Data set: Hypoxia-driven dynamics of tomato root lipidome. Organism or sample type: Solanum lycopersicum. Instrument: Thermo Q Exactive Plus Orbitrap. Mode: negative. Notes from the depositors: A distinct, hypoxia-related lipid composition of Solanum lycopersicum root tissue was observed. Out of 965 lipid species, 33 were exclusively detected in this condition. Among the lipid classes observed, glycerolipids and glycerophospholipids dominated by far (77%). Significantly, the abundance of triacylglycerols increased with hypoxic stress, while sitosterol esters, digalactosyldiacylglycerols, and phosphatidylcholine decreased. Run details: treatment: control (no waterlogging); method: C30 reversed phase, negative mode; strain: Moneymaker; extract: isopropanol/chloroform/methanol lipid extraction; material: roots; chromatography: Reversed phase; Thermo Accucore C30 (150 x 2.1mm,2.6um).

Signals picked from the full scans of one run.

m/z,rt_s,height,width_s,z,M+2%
196.8538,1167,5.7e4,74,-,-
116.9686,1169,6.0e4,18,-,-
584.1389,1169,5.7e4,55,-,-
101.9323,1171,4.6e5,100,-,-
116.8869,1171,5.1e4,11,-,-
884.6388,1174,4.0e5,11,1,17
652.5871,1176,1.2e5,10,1,-
798.5197,1176,7.1e4,13,1,-
688.5652,1176,5.6e4,10,1,-
715.5843,1176,5.1e4,8,-,-
158.9809,1177,9.3e4,13,-,-
112.9975,1177,8.1e4,15,-,-
865.6207,1177,5.0e4,6,-,-
144.9276,1177,4.9e4,11,-,-
131.9144,1179,2.1e5,266,-,-
176.9124,1180,2.3e5,6,-,-
158.8921,1180,9.4e4,18,-,-
856.6041,1180,8.4e4,19,1,-
113.0245,1180,6.0e4,11,-,-
160.8916,1182,1.8e5,155,-,-
158.9088,1182,8.1e4,32,-,-
160.9344,1184,1.2e5,85,-,-
106.9170,1184,9.1e4,238,-,-
115.9151,1184,9.0e4,10,-,-
114.9327,1185,4.1e5,18,-,-
115.9234,1187,9.2e4,26,-,-
158.9813,1187,8.6e4,26,-,-
577.4989,1187,5.6e4,19,1,-
112.9800,1190,2.2e5,16,-,-
856.6513,1192,1.8e5,11,1,-
158.9676,1192,9.8e4,61,-,-
144.9165,1192,5.5e4,37,-,-
188.8870,1193,1.3e5,212,-,-
127.0387,1193,1.3e5,14,-,-
914.6131,1193,6.7e4,11,1,-
826.5973,1195,2.5e5,11,1,-
115.9149,1195,9.3e4,8,-,-
112.9804,1196,2.2e5,16,-,-
112.9449,1196,2.0e5,14,-,-
858.6666,1196,8.7e4,10,1,-
144.8653,1196,5.6e4,106,-,-
214.9088,1198,6.3e4,47,-,-
158.8920,1200,7.6e4,11,-,-
330.8570,1201,9.1e4,48,-,-
115.9235,1201,9.1e4,32,-,-
998.7222,1203,1.7e5,11,1,-
840.6123,1203,9.2e4,10,1,-
888.6782,1203,6.2e4,14,1,-
769.5840,1204,5.4e4,10,-,-
723.5781,1206,9.5e4,10,1,-
127.0387,1208,1.2e5,39,-,-
158.8919,1208,8.8e4,6,-,-
629.1269,1208,6.2e4,92,-,-
643.1786,1211,2.1e5,95,1,-
112.9802,1213,2.1e5,40,-,-
115.9152,1213,8.4e4,29,-,-
290.8658,1213,8.1e4,39,-,-
158.9688,1213,8.0e4,16,-,-
190.8876,1214,2.1e5,301,-,-
336.8558,1214,1.5e5,53,-,-
228.9054,1214,1.4e5,76,-,-
334.8548,1214,1.3e5,51,-,-
333.8559,1214,1.1e5,52,-,-
338.8575,1214,7.0e4,35,-,-
225.8970,1214,5.1e4,42,-,-
188.8870,1216,1.3e5,39,-,-
322.7976,1216,1.1e5,13,-,-
251.8852,1216,9.2e4,14,-,-
189.8882,1216,8.5e4,206,-,-
331.8287,1216,7.0e4,39,-,-
241.8563,1216,4.9e4,11,-,-
490.7860,1216,4.9e4,71,-,-
860.6386,1217,1.1e5,13,1,-
112.9975,1217,1.0e5,16,-,-
183.8970,1217,8.5e4,55,-,-
856.6519,1217,6.8e4,10,1,-
173.8681,1217,6.7e4,21,-,-
324.7947,1217,6.2e4,39,-,-
329.9016,1217,5.8e4,18,-,-
112.9460,1219,1.8e5,21,-,-
280.8983,1219,5.3e4,21,-,-
184.8890,1221,1.3e5,205,-,-
780.5976,1222,1.9e5,10,1,12
712.6099,1222,1.7e5,18,1,-
826.5875,1222,1.2e5,19,1,-
146.9379,1222,6.1e4,105,-,-
116.9313,1222,5.7e4,39,-,-
288.8650,1222,5.0e4,50,-,-
206.8826,1225,9.4e4,73,-,-
112.9976,1227,9.4e4,13,-,-
782.5248,1229,1.3e5,10,1,-
636.5916,1229,1.1e5,10,1,-
437.2056,1230,3.3e5,71,-,-
699.5896,1230,1.0e5,11,1,-
672.5707,1230,1.0e5,10,1,-
842.6712,1230,1.0e5,18,1,-
960.7070,1230,9.1e4,10,1,-
794.5827,1230,9.0e4,8,-,-
957.6684,1230,8.7e4,18,-,-
112.9449,1233,1.8e5,11,-,-
117.9177,1235,4.0e5,35,-,-
868.6074,1235,3.8e5,15,1,-
134.9206,1235,1.3e5,21,-,-
115.8791,1235,8.8e4,50,-,-
158.9095,1235,8.2e4,26,-,-
116.9237,1235,5.7e4,43,-,-
114.9327,1237,4.5e5,66,-,-
112.9976,1237,1.1e5,11,-,-
768.5973,1237,8.6e4,10,1,-
814.5876,1237,7.8e4,8,1,-
116.9314,1237,6.2e4,24,-,-
234.9292,1237,5.3e4,43,-,-
737.5938,1238,4.1e5,10,1,12
783.5996,1238,3.1e5,10,1,-
956.6653,1238,1.6e5,18,-,-
158.9811,1238,1.0e5,40,-,-
115.9235,1238,9.9e4,31,-,-
158.8921,1238,9.4e4,21,-,-
483.1956,1238,9.1e4,29,1,-
115.9602,1238,8.8e4,24,-,-
159.0400,1238,8.6e4,45,-,-
878.6498,1238,8.5e4,15,-,-
438.2093,1238,7.7e4,74,-,-
700.6100,1238,5.9e4,8,1,-
879.6347,1240,2.1e5,8,1,22
127.0387,1240,1.2e5,10,-,-
165.0398,1240,9.0e4,10,-,-
153.0183,1240,5.0e4,63,-,-
146.9222,1242,2.7e5,121,-,-
239.0594,1242,7.9e4,10,-,-
313.0786,1242,6.3e4,10,-,-
299.2229,1242,5.0e4,100,-,-
763.6098,1245,1.1e5,8,1,-
898.6544,1245,1.1e5,11,1,-
158.8919,1245,1.0e5,6,-,-
870.6228,1246,4.6e5,10,1,18
112.9800,1246,2.2e5,16,-,-
115.9237,1246,9.3e4,21,-,-
853.6194,1246,8.8e4,11,1,-
712.6099,1248,4.6e5,10,1,12
780.5972,1248,4.6e5,10,1,13
826.5872,1248,3.2e5,10,1,23
113.0230,1248,2.9e5,35,-,-
188.8870,1248,1.4e5,50,-,-
186.8872,1248,8.4e4,243,-,-
158.9826,1248,8.0e4,21,-,-
332.8266,1251,1.0e5,42,-,-
287.8662,1251,5.4e4,42,-,-
180.8831,1251,5.3e4,23,-,-
772.5865,1253,1.5e5,8,1,-
810.6008,1254,1.2e5,8,1,-
299.9191,1254,7.4e4,77,-,-
112.9875,1256,2.0e5,148,-,-
146.9223,1258,2.7e5,19,-,-
763.6096,1258,7.6e4,10,-,-
248.9603,1259,1.6e5,32,-,-
127.0387,1261,1.3e5,27,-,-
840.6117,1261,8.7e4,10,1,-
112.9809,1264,2.0e5,26,-,-
527.4469,1266,2.9e5,10,1,-
200.8839,1266,5.7e4,65,-,-
666.6042,1266,5.4e4,8,-,-
872.6833,1267,3.6e5,10,1,16
867.6354,1267,1.4e5,11,1,-
158.8921,1267,9.6e4,26,-,-
986.6608,1267,6.8e4,8,-,-
203.8830,1267,6.6e4,50,-,-
940.6708,1267,5.5e4,6,1,-
146.9222,1269,2.7e5,35,-,-
854.6287,1269,5.1e4,10,-,-
258.9007,1270,3.7e5,24,-,-
221.8783,1270,2.2e5,278,-,-
147.9200,1270,2.0e5,94,-,-
134.9205,1270,1.2e5,26,-,-
798.6021,1270,1.1e5,10,1,-
334.8547,1270,8.5e4,23,-,-
101.9400,1270,8.2e4,31,-,-
158.9821,1270,7.2e4,11,-,-
330.8571,1270,6.6e4,24,-,-
303.8984,1270,5.6e4,29,-,-
216.8791,1272,2.9e5,303,-,-
118.9255,1272,2.6e5,31,-,-
200.8582,1272,2.3e5,26,-,-
118.9351,1272,1.3e5,29,-,-
336.8558,1272,1.2e5,24,-,-
637.5889,1272,1.1e5,10,1,-
164.8944,1272,1.1e5,169,-,-
259.9007,1272,1.0e5,23,-,-
210.9158,1272,1.0e5,32,-,-
199.8503,1272,8.9e4,23,-,-
115.9405,1272,5.9e4,31,-,-
116.9314,1272,5.8e4,26,-,-
751.5666,1272,5.6e4,8,-,-
256.9062,1272,4.9e4,16,-,-
234.9291,1272,4.9e4,27,-,-
115.9235,1274,8.6e4,26,-,-
176.9123,1274,7.9e4,27,-,-
115.9590,1274,7.4e4,26,-,-
705.5763,1274,7.1e4,8,-,-
970.6810,1274,6.9e4,13,-,-
322.7976,1274,5.7e4,24,-,-
116.8860,1274,5.1e4,31,-,-
696.6149,1275,3.5e5,11,1,-
764.6021,1275,3.2e5,11,1,11
218.8774,1275,1.9e5,277,-,-
213.9101,1275,1.5e5,29,-,-
115.9150,1275,7.7e4,35,-,-
115.8780,1275,7.4e4,31,-,-
236.9299,1277,9.2e4,26,-,-
158.9676,1277,8.0e4,51,-,-
157.8999,1277,8.0e4,63,-,-
333.8559,1277,8.0e4,21,-,-
135.8935,1277,5.1e4,27,-,-
136.8904,1279,1.5e5,26,-,-
824.6179,1279,1.1e5,11,1,-
134.8934,1280,4.5e5,24,-,-
224.8798,1280,2.1e5,303,-,-
112.9803,1280,2.1e5,50,-,-
160.9173,1280,1.8e5,31,-,-
115.9240,1282,8.1e4,8,-,-
116.9237,1282,6.4e4,21,-,-
194.8825,1282,5.4e4,29,-,-
112.9807,1283,1.9e5,10,-,-
158.8921,1283,1.1e5,13,-,-
251.8852,1283,7.7e4,29,-,-
111.0074,1283,7.4e4,86,-,-
100.9245,1285,3.1e5,15,1,-
583.1362,1285,1.3e5,45,-,-
118.9314,1285,8.3e4,27,-,-
158.9678,1285,7.8e4,43,-,-
841.6063,1285,5.0e4,8,-,-
984.6443,1287,2.1e5,8,1,20
938.6550,1287,2.0e5,8,1,-
974.7217,1287,1.4e5,11,1,-
824.6633,1287,5.8e4,7,-,-
860.6386,1287,4.9e4,10,-,-
557.4938,1288,1.8e5,10,-,-
127.0387,1288,1.3e5,10,-,-
558.4972,1288,1.2e5,8,-,-
752.6024,1290,2.1e5,10,1,-
726.6255,1290,5.5e4,16,1,-
684.6149,1291,4.1e5,9,1,13
947.5311,1293,1.0e5,11,1,-
112.9979,1293,7.7e4,18,-,-
946.5327,1295,5.1e4,13,-,-
112.9808,1298,1.9e5,13,-,-
896.6383,1298,9.2e4,8,1,-
158.8919,1298,8.0e4,19,-,-
583.1362,1301,1.2e5,27,-,-
686.5860,1301,7.7e4,6,-,-
160.9344,1301,6.8e4,29,-,-
248.9603,1303,1.2e5,21,-,-
900.6699,1303,1.2e5,11,1,-
210.9158,1303,9.2e4,23,-,-
199.8504,1303,9.1e4,21,-,-
334.8549,1303,7.7e4,26,-,-
158.9813,1303,6.9e4,24,-,-
796.5406,1303,5.1e4,6,-,-
338.8576,1303,5.0e4,29,-,-
882.6222,1303,5.0e4,15,-,-
118.9228,1304,4.4e5,27,-,-
146.9223,1304,2.8e5,11,-,-
184.8890,1304,1.4e5,32,-,-
332.8266,1304,1.2e5,18,-,-
118.9351,1304,1.2e5,31,-,-
145.9256,1304,9.8e4,27,-,-
322.7978,1304,6.7e4,15,-,-
100.9447,1304,6.4e4,26,-,-
329.9016,1304,6.2e4,13,-,-
294.9502,1304,5.3e4,16,-,-
119.9230,1304,5.1e4,29,-,-
134.8934,1306,4.1e5,32,-,-
258.9007,1306,3.5e5,24,-,-
220.8770,1306,3.5e5,29,-,-
219.8782,1306,3.4e5,32,-,-
112.9799,1306,2.2e5,15,-,-
200.8582,1306,2.0e5,23,-,-
112.9444,1306,1.8e5,30,-,-
902.6950,1306,1.6e5,13,1,-
213.9102,1306,1.5e5,27,-,-
134.9206,1306,1.2e5,29,-,-
158.8921,1306,1.1e5,18,-,-
259.9006,1306,8.8e4,26,-,-
115.8788,1306,7.7e4,21,-,-
212.8489,1306,7.4e4,32,-,-
158.9087,1306,7.2e4,53,-,-
173.8682,1306,6.7e4,13,-,-
343.8526,1306,6.6e4,31,-,-
333.8560,1306,6.4e4,27,-,-
330.8570,1306,6.0e4,29,-,-
303.8985,1306,5.6e4,18,-,-
214.9088,1306,5.5e4,21,-,-
210.8481,1306,5.2e4,21,-,-
187.8880,1307,1.3e5,32,-,-
336.8557,1307,8.9e4,26,-,-
112.9907,1307,6.3e4,24,-,-
112.9721,1307,4.9e4,37,-,-
156.8938,1309,1.8e5,31,-,-
127.0387,1309,1.2e5,21,-,-
161.8930,1309,9.8e4,32,-,-
331.8288,1309,5.4e4,26,-,-
116.9238,1309,5.0e4,23,-,-
912.6700,1311,3.3e5,11,1,20
884.6389,1311,2.8e5,10,1,18
112.9976,1311,9.0e4,66,-,-
335.8563,1311,5.6e4,23,-,-
886.6979,1311,5.2e4,8,-,-
112.9801,1314,2.3e5,27,-,-
116.9685,1315,5.2e4,23,-,-
680.6179,1317,1.7e5,10,1,-
113.0240,1317,1.4e5,18,-,-
716.5970,1317,1.2e5,10,1,48
743.6160,1317,9.3e4,10,1,-
165.0399,1317,7.8e4,8,-,-
239.0595,1317,7.4e4,11,-,-
115.9236,1317,7.2e4,19,-,-
313.0787,1317,7.0e4,6,-,-
826.5509,1317,5.8e4,8,-,-
223.0279,1320,5.1e4,19,-,-
112.9455,1322,2.1e5,30,-,-
158.8921,1322,7.5e4,11,-,-
112.9976,1324,8.2e4,14,-,-
854.6283,1327,1.5e5,9,-,-
884.6848,1328,1.9e5,11,1,-
843.6353,1330,1.1e5,11,1,-
855.6352,1334,2.4e5,9,1,18
868.6436,1334,7.8e4,9,1,-
886.6944,1334,6.1e4,12,1,-
673.6140,1334,5.3e4,9,-,-
146.9224,1336,3.1e5,27,-,-
698.6307,1336,2.3e5,8,1,-
112.9976,1336,9.2e4,11,-,-
158.9682,1336,7.8e4,28,-,-
751.6089,1336,5.8e4,6,-,-
817.6204,1336,5.5e4,6,-,-
680.6199,1336,5.0e4,6,-,-
371.2239,1338,1.3e5,209,-,-
766.6180,1338,9.3e4,8,-,-
112.9453,1339,2.0e5,22,-,-
224.8798,1339,1.9e5,23,-,-
248.9602,1339,1.3e5,25,-,-
158.9678,1339,7.8e4,25,-,-
115.8787,1339,7.6e4,11,-,-
199.8504,1339,6.7e4,18,-,-
158.9093,1339,6.5e4,24,-,-
258.9007,1341,3.1e5,21,-,-
162.8924,1341,2.5e5,24,-,-
190.8875,1341,2.1e5,23,-,-
112.9804,1341,2.0e5,21,-,-
200.8582,1341,1.5e5,19,-,-
206.8827,1341,1.0e5,26,-,-
180.9725,1341,1.0e5,59,-,-
192.8896,1341,8.8e4,19,-,-
336.8556,1341,8.1e4,19,-,-
115.9236,1341,7.1e4,22,-,-
334.8549,1341,6.7e4,19,-,-
257.9084,1341,5.6e4,23,-,-
338.8576,1341,5.4e4,15,-,-
210.8481,1341,5.1e4,16,-,-
916.7093,1341,5.0e4,8,-,-
284.8671,1341,4.9e4,22,-,-
160.8916,1342,1.7e5,23,-,-
113.0240,1342,1.7e5,11,-,-
332.8265,1342,9.9e4,14,-,-
160.9344,1342,6.9e4,23,-,-
597.1886,1344,4.0e5,26,1,11
710.6308,1344,2.3e5,10,1,-
643.1786,1344,2.2e5,27,1,-
342.8549,1344,2.1e5,23,-,-
778.6176,1344,1.8e5,8,1,-
114.9885,1344,1.7e5,485,-,-
158.8919,1344,8.6e4,10,-,-
551.1987,1346,3.4e5,27,1,-
147.9200,1346,2.0e5,19,-,-
583.1361,1346,1.1e5,18,1,-
212.8489,1346,8.2e4,19,-,-
259.9007,1346,6.6e4,21,-,-
115.9147,1347,7.0e4,18,-,-
159.0408,1347,5.7e4,19,-,-
112.9800,1349,2.2e5,26,-,-
407.1686,1349,1.1e5,27,1,-
571.5095,1349,9.5e4,13,1,-
883.6514,1349,7.1e4,8,1,-
191.1070,1349,5.0e4,119,-,-
808.6286,1350,2.0e5,8,1,-
112.9450,1350,1.9e5,39,-,-
112.9976,1350,9.8e4,15,-,-
210.9159,1350,8.6e4,24,-,-
251.8852,1350,6.9e4,25,-,-
213.0764,1350,5.4e4,39,-,-
888.6698,1352,1.7e5,10,1,18
843.6356,1355,4.0e5,10,1,19
976.7373,1359,2.5e5,10,1,19
127.0387,1359,1.2e5,49,-,-
740.6412,1360,2.2e5,16,1,14
961.5475,1360,8.2e4,10,1,-
880.6059,1360,5.1e4,6,-,-
146.9222,1362,2.8e5,34,-,-
854.6185,1362,1.3e5,19,1,-
698.6304,1362,1.3e5,8,1,-
